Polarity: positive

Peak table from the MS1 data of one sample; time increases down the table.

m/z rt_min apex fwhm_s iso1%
940.293 3.36 9.1e3 4 -
657.386 3.36 6.6e3 2 36
690.367 3.36 6.2e3 2 -
594.545 3.37 9.3e3 3 -
594.296 3.37 8.1e3 2 79
481.191 3.37 7.0e3 2 70
779.423 3.37 5.3e3 3 -
758.569 3.37 4.7e3 13 55
944.404 3.37 4.6e3 4 -
687.882 3.37 4.4e3 2 -
961.875 3.37 4.4e3 2 -
849.171 3.37 3.9e3 1 -
641.248 3.37 1.6e4 2 90
692.818 3.37 9.4e3 2 -
474.864 3.37 8.9e3 2 73
641.910 3.37 8.0e3 3 72
594.797 3.37 6.8e3 3 -
711.792 3.37 6.8e3 2 91
628.594 3.37 6.6e3 2 108
481.439 3.37 6.2e3 2 -
610.541 3.37 6.0e3 2 -
653.895 3.37 4.5e3 2 78
610.742 3.38 5.9e3 2 -
509.121 3.38 5.6e3 2 -
614.830 3.38 1.1e4 2 63
695.367 3.38 5.7e3 2 -
736.401 3.38 5.6e3 2 -
589.318 3.38 5.5e3 2 -
508.953 3.38 4.7e3 2 77
723.864 3.38 4.7e3 2 -
968.877 3.38 4.6e3 2 -
422.874 3.38 4.5e3 2 62
719.614 3.38 3.8e3 2 -
726.916 3.39 1.7e4 2 45
727.166 3.39 1.5e4 2 -
726.662 3.39 1.0e4 2 -
694.853 3.39 5.5e3 2 -
664.362 3.39 4.6e3 2 77
694.602 3.39 4.5e3 1 112
589.521 3.39 4.3e3 2 -
805.436 3.39 3.7e3 2 -
679.997 3.39 6.9e3 2 109
707.867 3.39 3.9e3 2 108
768.922 3.40 1.3e4 2 131
511.885 3.40 5.5e3 2 -
809.915 3.40 5.3e3 1 88
748.354 3.40 4.8e3 2 98
991.257 3.40 4.7e3 3 -
655.957 3.40 3.9e3 2 -
583.488 3.41 4.4e3 2 -
583.089 3.41 6.3e3 2 -
693.367 3.42 6.7e3 2 70
520.237 3.42 5.3e3 2 59
720.372 3.42 4.7e3 4 -
603.534 3.42 4.1e3 2 -
721.383 3.42 1.1e4 2 -
523.746 3.42 9.8e3 2 59
583.295 3.42 7.1e3 3 -
362.149 3.42 6.6e3 2 52
534.733 3.42 6.5e3 2 -
388.191 3.42 6.2e3 2 58
517.255 3.42 4.9e3 2 84
501.258 3.42 4.3e3 2 -
922.502 3.42 3.9e3 3 -
922.987 3.42 3.7e3 2 -
775.381 3.42 3.7e3 2 66
542.715 3.43 1.6e4 2 50
203.061 3.43 8.6e3 3 -
805.787 3.43 3.9e3 3 -
805.390 3.43 8.5e3 2 -
456.709 3.43 5.9e3 2 50
447.219 3.43 4.7e3 3 -
405.191 3.44 1.9e4 2 41
873.943 3.44 1.3e4 2 133
386.217 3.44 7.2e3 2 -
595.614 3.44 6.3e3 2 92
446.963 3.44 4.6e3 1 54
658.085 3.44 3.7e3 2 -
229.152 3.44 3.7e3 2 -
370.521 3.44 7.6e3 2 65
555.283 3.45 1.0e4 3 47
536.306 3.45 9.0e3 3 64
536.806 3.45 5.7e3 3 40
547.296 3.45 5.2e3 3 60
732.890 3.45 4.6e3 2 75
586.519 3.45 4.5e3 3 -
964.206 3.45 4.5e3 2 -
563.272 3.45 4.3e3 2 55
797.386 3.45 4.0e3 2 86
586.728 3.45 3.7e3 2 -
723.409 3.45 1.1e4 1 -
723.661 3.45 8.9e3 2 -
792.928 3.45 6.0e3 2 81
757.447 3.45 6.0e3 2 -
513.419 3.45 5.0e3 2 -
398.198 3.45 4.9e3 3 -
375.854 3.45 3.7e3 2 -
615.702 3.46 1.9e4 3 -
615.902 3.46 1.7e4 3 -
616.103 3.46 1.2e4 2 -
